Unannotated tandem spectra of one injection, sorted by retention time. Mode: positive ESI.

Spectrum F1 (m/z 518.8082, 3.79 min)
>10% | 86.101, 116.075, 120.085, 130.089, 140.074, 147.117, 211.148, 212.105, 233.168, 239.143, 260.199, 263.141, 270.147, 359.175

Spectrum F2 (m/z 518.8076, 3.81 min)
>10% | 86.101, 116.075, 120.085, 130.090, 140.075, 147.116, 184.112, 211.147, 212.107, 233.168, 239.142, 260.200, 270.148, 284.162

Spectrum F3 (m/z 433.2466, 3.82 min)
>10% | 86.101, 110.075, 116.075, 120.084, 130.069, 136.078, 143.122, 159.096, 171.118, 180.106, 229.158, 263.143, 391.218, 431.260

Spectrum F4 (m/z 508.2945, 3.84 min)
>10% | 86.101, 110.075, 115.091, 120.085, 129.106, 130.091, 143.086, 173.133, 214.123, 257.162, 258.150, 273.170, 324.134, 357.226

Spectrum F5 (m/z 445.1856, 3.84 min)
>10% | 86.101, 110.076, 120.085, 136.080, 159.097, 170.064, 173.132, 180.104, 206.122, 207.125, 297.183, 377.219, 442.271, 445.185

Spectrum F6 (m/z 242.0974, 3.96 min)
>10% | 122.040, 137.064, 160.995, 179.005, 197.016, 215.026
<10% | 94.045, 138.067, 150.072, 174.048, 198.022, 205.089, 211.031, 229.089

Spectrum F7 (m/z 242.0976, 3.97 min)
>10% | 122.040, 137.063, 150.071, 160.996, 179.006, 197.016, 215.026, 229.090
<10% | 94.045, 107.053, 187.080, 211.031, 216.028, 228.033

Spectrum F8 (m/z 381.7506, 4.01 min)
>10% | 86.101, 103.059, 120.085, 121.089, 175.123, 176.111, 187.148, 199.185
<10% | 158.097, 186.094, 215.141, 227.177, 271.178, 288.204

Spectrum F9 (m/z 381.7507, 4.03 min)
>10% | 86.101, 120.085, 158.100, 175.121, 176.111, 187.149, 199.183, 271.178
<10% | 121.087, 133.103, 215.143, 221.129, 227.179, 288.206

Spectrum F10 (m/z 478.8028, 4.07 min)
>10% | 86.101, 110.075, 116.075, 120.085, 129.105, 130.091, 147.118, 178.139, 187.148, 223.158, 251.153, 263.145, 380.209, 464.320

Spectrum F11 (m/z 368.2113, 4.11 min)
>10% | 84.085, 86.101, 110.066, 124.079, 125.088, 126.096, 148.080, 150.095, 166.091, 168.105, 276.177, 343.168, 359.185, 360.192

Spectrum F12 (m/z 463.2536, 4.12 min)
>10% | 110.076, 150.063, 156.081, 344.176, 391.233, 392.237, 463.253
<10% | 86.101, 120.084, 130.091, 133.037, 147.116, 183.154, 326.173

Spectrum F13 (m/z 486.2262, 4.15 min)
>10% | 86.101, 116.074, 120.085, 138.096, 156.081, 168.069, 182.085, 233.169, 261.163, 289.122, 345.147, 349.143, 350.145, 484.302

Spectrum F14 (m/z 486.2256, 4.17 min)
>10% | 86.101, 110.076, 116.075, 120.085, 138.095, 156.080, 168.070, 182.085, 233.168, 261.163, 345.147, 346.150, 349.143, 484.305

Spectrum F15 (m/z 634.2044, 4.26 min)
>10% | 345.148, 534.222, 536.237, 537.240
<10% | 500.216, 518.228, 522.245, 535.225, 538.236, 552.232, 554.247, 555.251

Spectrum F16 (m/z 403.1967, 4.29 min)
>10% | 331.176, 332.179, 403.198
<10% | 95.091, 107.055, 109.104, 130.072, 149.101, 273.170, 333.180, 345.194, 346.193, 357.160, 401.292

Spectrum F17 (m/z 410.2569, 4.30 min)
>10% | 85.033, 123.048, 144.105, 147.048, 149.064, 163.079, 177.058, 221.158, 249.153, 250.153, 267.162, 351.180, 393.225, 410.255

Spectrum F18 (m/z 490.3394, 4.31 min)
>10% | 85.033, 86.102, 116.075, 120.085, 185.168, 233.167, 275.205, 293.214, 345.149, 346.143, 490.340
<10% | 133.104, 265.220, 294.217

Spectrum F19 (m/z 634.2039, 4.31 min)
>10% | 345.147, 534.221, 536.237, 537.241, 554.247
<10% | 518.229, 522.251, 535.226, 538.240, 540.230, 552.234, 555.251

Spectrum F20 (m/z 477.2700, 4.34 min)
>10% | 351.187, 405.248, 406.252, 477.269
<10% | 126.026, 229.076, 247.088, 271.125, 352.189, 369.197, 370.201, 387.209, 433.161, 451.169

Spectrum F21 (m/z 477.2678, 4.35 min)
>10% | 351.188, 405.248, 406.251, 477.269
<10% | 95.091, 225.164, 247.087, 271.125, 333.176, 352.190, 369.197, 433.160, 451.169, 475.273

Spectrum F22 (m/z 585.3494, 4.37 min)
>10% | 157.101, 185.095, 343.168
<10% | 169.138, 175.124, 206.121, 277.194, 312.159, 344.172, 399.188, 442.273, 466.236, 467.245, 559.358

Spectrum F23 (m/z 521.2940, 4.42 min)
>10% | 449.274, 450.277, 521.296
<10% | 86.101, 110.077, 120.084, 136.080, 243.088, 378.155, 391.234, 396.279, 451.279, 519.286, 519.327

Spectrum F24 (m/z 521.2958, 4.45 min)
>10% | 449.274, 450.279, 521.295
<10% | 86.101, 120.086, 136.080, 137.067, 145.104, 229.162, 317.211, 396.276, 438.232, 451.279, 519.292

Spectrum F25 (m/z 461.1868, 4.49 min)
>10% | 137.063, 307.099, 323.098, 372.154, 372.650, 373.146, 393.160, 459.286, 461.186
<10% | 130.052, 280.268, 304.191, 314.106, 393.667

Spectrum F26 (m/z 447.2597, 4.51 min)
>10% | 375.238, 376.240, 445.259, 447.259
<10% | 110.075, 124.079, 136.067, 137.064, 140.111, 156.082, 293.217, 317.195, 351.184, 377.240

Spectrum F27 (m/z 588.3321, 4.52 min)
>10% | 343.168, 344.172
<10% | 86.101, 120.085, 199.111, 199.184, 227.106, 227.179, 464.222, 465.225, 466.236, 467.243, 468.250, 585.244

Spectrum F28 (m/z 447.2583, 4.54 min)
>10% | 375.238, 376.240, 447.259
<10% | 110.075, 120.083, 136.066, 136.080, 137.064, 140.111, 351.185, 369.199, 377.246, 445.259

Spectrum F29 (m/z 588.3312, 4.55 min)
>10% | 343.168, 344.173
<10% | 86.101, 120.085, 199.111, 199.184, 227.105, 227.179, 464.220, 466.234, 467.243, 468.246, 585.241, 586.241

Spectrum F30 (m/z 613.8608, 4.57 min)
>10% | 148.008, 217.085, 228.139, 232.143, 245.081, 246.080, 316.116, 341.222, 429.196, 458.312, 462.269, 484.248, 520.271, 571.394

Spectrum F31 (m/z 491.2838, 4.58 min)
>10% | 369.197, 419.263, 420.267, 491.284
<10% | 86.100, 120.086, 126.025, 133.106, 137.064, 233.169, 351.185, 387.207, 488.298, 489.311

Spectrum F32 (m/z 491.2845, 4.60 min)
>10% | 419.264, 420.268, 491.285
<10% | 86.102, 120.084, 149.099, 233.170, 351.186, 361.218, 369.198, 387.207, 421.271, 465.254, 489.315

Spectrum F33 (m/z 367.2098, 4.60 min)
>10% | 263.087, 337.117, 365.195, 367.212
<10% | 84.087, 133.107, 145.106, 147.120, 157.103, 174.053, 266.074, 289.158, 353.252, 365.231

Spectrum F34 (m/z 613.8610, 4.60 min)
>10% | 136.078, 148.007, 180.104, 217.086, 245.079, 316.116, 345.227, 395.262, 462.268, 484.252, 502.261, 520.270, 571.264, 589.272

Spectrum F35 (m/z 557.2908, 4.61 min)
>10% | 148.008, 192.105, 288.196, 305.188, 373.202, 396.183, 428.210, 432.277, 498.215, 554.247, 555.255, 557.289
<10% | 126.026, 144.105

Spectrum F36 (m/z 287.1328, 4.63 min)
>10% | 85.033, 105.073, 144.106, 147.120, 162.117, 163.972, 181.983, 199.994, 218.005
<10% | 95.090, 135.118, 159.119, 171.122, 237.083

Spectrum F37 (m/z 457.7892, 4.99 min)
>10% | 149.099, 355.265, 387.238, 389.253, 390.262, 431.269, 447.244
<10% | 133.105, 159.122, 185.138, 413.256, 427.196, 429.239, 449.274

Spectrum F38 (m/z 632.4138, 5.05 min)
>10% | 337.254, 353.249, 355.266, 356.268, 373.276, 429.233, 445.227, 447.244, 463.239, 465.254, 466.259, 481.249, 483.264, 632.414

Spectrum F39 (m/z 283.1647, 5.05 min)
>10% | 95.089, 105.074, 145.104, 159.122, 161.136, 187.111, 196.112, 197.111, 200.118, 206.119, 215.123, 224.128, 233.133, 269.109

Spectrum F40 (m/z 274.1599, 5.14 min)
>10% | 81.075, 105.075, 119.089, 133.105, 147.122, 159.120, 161.136, 200.116, 205.107, 206.118, 215.123, 224.129, 233.134, 271.123

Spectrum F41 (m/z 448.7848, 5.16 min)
>10% | 159.121, 355.266, 429.235, 445.228, 447.244
<10% | 135.120, 147.120, 161.136, 356.271, 373.275, 411.224, 427.219, 430.237, 446.278

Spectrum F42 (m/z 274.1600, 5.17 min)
>10% | 95.089, 105.073, 119.090, 133.105, 145.106, 147.122, 159.122, 161.136, 200.117, 206.118, 215.123, 224.129, 233.134, 269.110

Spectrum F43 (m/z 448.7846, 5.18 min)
>10% | 159.120, 355.266, 429.233, 447.244
<10% | 145.105, 147.122, 161.137, 337.255, 356.270, 373.279, 411.221, 430.236, 445.227, 446.280

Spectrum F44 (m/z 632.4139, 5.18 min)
>10% | 355.266, 356.270, 373.276, 447.244, 448.247, 465.254, 632.415
<10% | 337.257, 410.262, 429.234, 445.228, 446.282, 463.237, 483.264

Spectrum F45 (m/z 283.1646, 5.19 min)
>10% | 95.090, 105.074, 133.105, 159.120, 187.110, 196.100, 200.119, 206.117, 215.123, 224.128, 233.133, 269.109
<10% | 145.106, 203.105

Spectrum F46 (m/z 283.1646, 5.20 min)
>10% | 95.090, 105.075, 107.090, 147.121, 159.120, 187.109, 196.098, 197.112, 200.119, 206.119, 215.123, 224.129, 233.133, 269.110

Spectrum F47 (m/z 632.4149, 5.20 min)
>10% | 355.266, 356.269, 373.276, 447.244, 465.255, 632.415
<10% | 159.121, 337.255, 353.249, 429.235, 445.229, 448.248, 466.261, 483.265

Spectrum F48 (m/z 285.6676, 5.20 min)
>10% | 159.121, 196.100, 200.118, 206.118, 215.123, 224.129, 233.134
<10% | 95.090, 105.073, 145.105, 187.107, 197.111, 269.108, 271.125

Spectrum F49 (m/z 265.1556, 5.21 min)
>10% | 95.090, 107.090, 119.090, 131.089, 145.106, 159.120, 196.100, 206.117, 214.118, 215.124, 223.122, 224.129, 232.127, 233.133

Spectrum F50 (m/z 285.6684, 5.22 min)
>10% | 95.090, 105.074, 133.106, 159.121, 161.137, 196.099, 197.110, 200.117, 206.118, 215.123, 224.128, 233.134
<10% | 203.106, 269.112

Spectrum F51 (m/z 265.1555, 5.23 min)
>10% | 105.074, 107.090, 119.091, 131.090, 145.105, 157.106, 159.121, 206.117, 214.115, 215.123, 223.121, 224.128, 232.127, 233.133

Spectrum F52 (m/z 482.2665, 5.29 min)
>10% | 158.100, 169.138, 176.111, 188.147, 245.168, 289.194, 317.184, 335.193, 336.194, 353.203, 354.207
<10% | 160.080, 279.172, 290.196

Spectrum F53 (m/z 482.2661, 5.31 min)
>10% | 158.100, 176.111, 188.147, 245.167, 289.194, 290.199, 317.184, 335.191, 336.197, 353.203, 354.205
<10% | 86.101, 169.136, 335.238

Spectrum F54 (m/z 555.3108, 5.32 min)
>10% | 85.033, 130.053, 144.106, 189.168, 333.209, 553.297, 555.311
<10% | 119.090, 122.030, 130.090, 164.041, 277.090, 455.318, 457.330

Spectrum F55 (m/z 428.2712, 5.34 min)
>10% | 147.121, 247.172, 355.266, 356.269, 373.276, 411.223
<10% | 107.090, 133.104, 145.105, 159.121, 161.137, 213.168, 245.157, 337.256

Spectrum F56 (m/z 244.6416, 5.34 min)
>10% | 97.971, 105.075, 107.090, 115.982, 119.091, 131.090, 145.103, 159.122, 169.074, 170.083, 196.097, 203.063, 206.119, 224.128

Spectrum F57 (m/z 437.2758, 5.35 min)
>10% | 145.105, 147.120, 159.121, 161.137, 335.193, 353.201, 355.265, 356.271, 373.274, 407.170, 409.184, 411.222, 427.193, 429.225

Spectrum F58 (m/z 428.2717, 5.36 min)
>10% | 355.267, 356.270, 373.277, 411.224
<10% | 145.106, 147.121, 159.121, 161.136, 199.152, 213.168, 227.183, 245.157, 247.172, 412.228

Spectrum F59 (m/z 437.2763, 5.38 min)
>10% | 133.105, 159.120, 204.178, 267.210, 335.195, 355.267, 356.273, 407.171, 409.185, 410.187, 427.197
<10% | 353.208, 428.198, 434.288

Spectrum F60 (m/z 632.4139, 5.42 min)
>10% | 355.266, 356.270, 373.276, 447.243, 465.254, 466.258, 483.265
<10% | 245.157, 299.142, 337.254, 357.274, 374.281, 429.235, 448.248

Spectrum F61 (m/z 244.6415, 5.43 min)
>10% | 81.075, 97.972, 105.075, 107.090, 115.982, 145.105, 169.073, 170.081, 177.090, 203.063, 206.119, 215.124, 224.129, 233.133

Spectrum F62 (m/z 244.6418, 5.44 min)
>10% | 97.972, 105.074, 107.090, 119.090, 131.090, 145.106, 169.074, 170.082, 197.108, 203.063, 206.118, 215.124, 224.128, 233.133

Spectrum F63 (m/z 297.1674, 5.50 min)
>10% | 123.048, 124.050, 125.060, 145.076, 153.071, 154.080, 160.062, 174.094, 203.115, 209.072, 232.137, 249.103
<10% | 134.061, 151.033

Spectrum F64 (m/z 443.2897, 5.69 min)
>10% | 85.033, 443.290
<10% | 95.089, 109.105, 121.104, 135.121, 144.106, 147.122, 149.100, 159.119, 161.137, 249.187, 369.280, 441.276

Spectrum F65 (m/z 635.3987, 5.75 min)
>10% | 563.377, 635.398
<10% | 246.041, 337.240, 564.380, 565.383

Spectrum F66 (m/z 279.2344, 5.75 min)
>10% | 81.075, 95.090, 105.074, 107.088, 109.106, 119.089, 121.104, 135.122, 143.058, 161.135, 184.098, 197.104, 225.136, 271.125

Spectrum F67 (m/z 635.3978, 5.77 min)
>10% | 563.378, 635.398
<10% | 246.040, 564.380, 565.381

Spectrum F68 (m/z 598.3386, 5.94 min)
>10% | 146.064, 147.067, 162.059, 190.054, 208.064, 337.255, 355.266, 356.268, 462.269
<10% | 191.057, 209.066, 245.157, 319.245, 463.267

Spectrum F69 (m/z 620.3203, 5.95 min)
>10% | 230.046, 413.268, 620.321
<10% | 148.006, 231.049, 355.267, 395.259, 414.272, 484.251, 502.262, 503.261, 520.272, 521.271, 618.447

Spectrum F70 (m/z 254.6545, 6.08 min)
>10% | 93.074, 95.089, 105.075, 107.090, 119.090, 123.042, 130.052, 170.083, 177.090, 178.097, 184.096, 217.079, 225.136, 234.141

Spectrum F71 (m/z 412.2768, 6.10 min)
>10% | 95.090, 109.105, 135.122, 147.120, 149.136, 161.136, 175.151, 195.141, 247.173, 357.280, 358.284, 395.231
<10% | 107.090, 163.153

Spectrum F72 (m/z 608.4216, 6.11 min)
>10% | 357.282, 358.285, 431.249, 449.260, 450.263, 467.271
<10% | 215.183, 221.157, 275.202, 339.272, 359.288, 432.252, 447.244, 468.274

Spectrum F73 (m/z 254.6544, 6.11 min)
>10% | 93.074, 95.089, 105.074, 107.090, 121.105, 130.051, 147.121, 150.067, 170.082, 177.089, 184.097, 207.058, 217.080, 225.137

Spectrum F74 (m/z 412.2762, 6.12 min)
>10% | 95.090, 109.105, 121.105, 133.106, 135.121, 147.121, 149.137, 161.137, 175.152, 215.183, 247.172, 357.282, 358.284, 395.227

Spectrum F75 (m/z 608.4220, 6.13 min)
>10% | 357.282, 358.285, 431.249, 447.244, 449.259, 450.263, 467.270
<10% | 215.182, 247.171, 275.203, 359.289, 413.238, 432.253, 468.274

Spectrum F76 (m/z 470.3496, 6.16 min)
>10% | 85.033, 135.121, 144.107, 277.219, 470.350
<10% | 95.090, 121.105, 133.105, 147.121, 259.208, 278.223, 361.240, 379.249, 449.260

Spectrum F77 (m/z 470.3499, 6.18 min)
>10% | 85.033, 121.105, 135.120, 144.105, 149.136, 277.219, 470.350
<10% | 95.090, 107.090, 133.105, 259.207, 278.223, 361.241, 379.250

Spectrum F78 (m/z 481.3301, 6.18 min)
>10% | 437.268, 481.330
<10% | 149.100, 306.282, 307.285, 335.191, 341.210, 353.204, 397.273, 432.251, 438.266, 449.259, 450.264, 468.278

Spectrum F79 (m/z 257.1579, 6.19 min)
>10% | 93.074, 95.090, 105.075, 107.090, 109.105, 119.089, 130.050, 170.082, 171.089, 177.090, 184.097, 197.106, 217.078, 225.137

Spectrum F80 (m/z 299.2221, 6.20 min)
>10% | 225.136, 299.223
<10% | 79.059, 91.059, 105.072, 107.089, 119.090, 133.104, 143.090, 145.105, 161.136, 173.140, 184.099, 248.167

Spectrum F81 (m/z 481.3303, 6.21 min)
>10% | 437.264, 481.330
<10% | 149.100, 184.077, 306.281, 335.193, 353.203, 397.274, 431.248, 432.253, 438.271, 449.254, 450.263, 468.272

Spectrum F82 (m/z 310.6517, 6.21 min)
>10% | 107.090, 119.088, 123.048, 145.104, 147.121, 204.037, 220.032, 222.046, 230.014, 238.042, 240.057, 248.026, 266.035, 284.046

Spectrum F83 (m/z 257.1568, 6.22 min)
>10% | 93.074, 95.089, 107.089, 121.105, 130.051, 150.066, 170.083, 171.091, 177.089, 184.098, 197.105, 198.118, 217.078, 225.136

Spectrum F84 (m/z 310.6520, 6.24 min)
>10% | 123.048, 202.023, 204.037, 220.031, 222.049, 238.043, 240.058, 248.026, 266.037, 284.045
<10% | 107.090, 147.122, 230.015, 267.039

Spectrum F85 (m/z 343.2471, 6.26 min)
>10% | 343.248
<10% | 95.091, 109.105, 165.093, 247.086, 302.224, 325.222, 335.195

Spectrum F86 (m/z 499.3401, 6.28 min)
>10% | 461.293, 497.309, 497.804, 499.341
<10% | 89.066, 184.074, 187.040, 333.242, 357.281, 397.255, 433.279, 461.793, 462.288, 479.312

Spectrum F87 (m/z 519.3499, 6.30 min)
>10% | 184.077, 519.352
<10% | 86.101, 125.004, 185.082, 413.235, 431.248, 449.259, 450.263, 467.269, 483.305, 483.806, 517.385

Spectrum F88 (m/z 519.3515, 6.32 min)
>10% | 184.077, 449.260, 519.351
<10% | 86.101, 125.003, 131.076, 185.079, 431.247, 450.262, 467.272, 483.309, 483.809, 516.373, 517.383

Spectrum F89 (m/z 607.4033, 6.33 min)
>10% | 214.051, 607.404
<10% | 165.095, 215.053, 355.268, 357.277, 413.267, 414.278, 431.248, 467.278, 518.325, 604.325, 604.837, 605.328

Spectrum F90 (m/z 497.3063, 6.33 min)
>10% | 184.077, 367.220, 461.293, 461.797, 495.306, 497.309
<10% | 333.240, 335.196, 353.205, 385.226, 433.285, 449.260, 462.290, 467.267

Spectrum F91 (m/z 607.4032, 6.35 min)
>10% | 214.051, 607.403
<10% | 215.054, 357.280, 413.269, 414.271, 449.261, 517.319, 535.330, 571.357, 604.327, 604.832, 605.335, 605.838

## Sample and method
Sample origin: Mus musculus
Acquired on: impact
Extract: 50% methanol
Time: day 24 post-infection
Method: LC-MS C18 positive ESI, maXis Impact
Material: feces
Infection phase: post
Health: Chagas disease (infected)
Latitude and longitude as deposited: 32.84 N, 117.26 W
Treatment: Trypanosoma cruzi infection (CL+Luc)
Tags: Chagas, fecal, Trypanosoma cruzi
Repository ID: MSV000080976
